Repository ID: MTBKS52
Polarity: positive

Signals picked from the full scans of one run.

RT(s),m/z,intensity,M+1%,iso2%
423,143.963,1.3e1,-,-
423,110.527,4.5e0,-,-
423,315.227,4.1e0,-,-
424,391.299,4.1e0,-,-
424,182.989,2.6e1,-,-
424,100.512,1.8e1,-,-
425,112.018,3.2e1,-,-
426,102.095,2.0e1,-,-
426,333.087,8.1e0,-,-
427,169.978,1.3e1,-,-
427,185.991,1.0e1,-,-
427,155.001,3.3e1,-,-
427,360.282,2.3e1,-,-
427,159.119,1.3e1,-,-
427,114.967,7.1e0,-,-
427,153.128,4.9e0,-,-
428,177.133,1.3e1,-,-
428,365.138,2.2e1,-,-
428,149.136,2.2e1,-,-
429,257.195,1.6e1,-,-
429,100.509,1.1e1,-,-
429,142.963,8.1e0,-,-
429,133.110,7.1e0,-,-
429,201.012,2.6e1,-,-
429,363.180,4.1e0,-,-
430,111.991,2.0e1,-,-
430,115.967,1.9e1,-,-
430,139.969,1.1e1,-,-
431,155.004,3.5e1,-,-
431,102.016,9.1e0,-,-
431,117.958,5.1e0,-,-
431,143.956,7.1e0,-,-
431,127.970,5.1e0,-,-
432,241.885,1.0e1,-,-
433,186.960,2.6e1,-,-
433,110.023,2.2e1,-,-
433,100.013,8.1e0,-,-
435,199.980,5.1e0,-,-
436,102.094,2.0e1,-,-
436,236.945,7.1e0,-,-
436,110.522,5.1e0,-,-
437,659.151,5.1e0,-,-
437,185.991,1.5e1,-,-
438,159.974,1.1e1,-,-
438,130.971,4.1e1,-,-
439,113.016,6.1e0,-,-
439,117.940,6.1e0,-,-
439,100.016,8.1e0,-,-
439,102.137,6.1e0,-,-
440,176.976,4.5e0,-,-
440,100.510,1.7e1,-,-
440,142.966,8.3e0,-,-
441,201.015,2.3e1,-,-
441,112.525,5.1e0,-,-
441,115.972,1.4e1,-,-
442,113.020,7.1e0,-,-
442,100.020,5.1e0,-,-
442,236.942,7.1e0,-,-
443,142.968,1.2e1,-,-
443,241.886,1.2e1,-,-
443,114.969,9.1e0,-,-
443,111.521,9.1e0,-,-
444,143.961,1.4e1,-,-
444,127.046,7.1e0,-,-
444,115.966,1.9e1,-,-
446,155.000,3.9e1,-,-
446,201.016,2.2e1,-,-
447,112.520,4.1e0,-,-
447,396.225,4.1e0,-,-
447,169.989,1.6e1,-,-
447,176.976,5.1e0,-,-
448,107.079,6.1e0,-,-
449,182.989,2.8e1,-,-
449,147.120,3.7e1,-,-
450,238.065,1.4e1,-,-
451,285.080,9.1e0,-,-
451,241.884,8.8e0,-,-
452,102.097,1.9e1,-,-
452,143.965,9.1e0,-,-
452,145.935,9.1e0,-,-
452,211.138,1.3e1,-,-
452,139.024,4.1e0,-,-
453,612.303,2.2e1,-,-
453,155.007,2.2e1,-,-
453,213.152,1.6e1,-,-
453,115.967,1.4e1,-,-
453,143.962,1.4e1,-,-
453,135.116,9.1e0,-,-
453,324.100,9.1e0,-,-
454,366.162,4.2e1,-,-
454,385.181,3.3e1,-,-
454,177.129,1.5e1,-,-
454,167.156,6.1e0,-,-
454,130.970,4.2e1,-,-
454,389.177,9.1e0,-,-
455,165.134,2.4e1,-,-
455,137.996,6.1e0,-,-
455,123.122,9.1e0,-,-
456,186.968,2.6e1,-,-
456,110.021,2.5e1,-,-
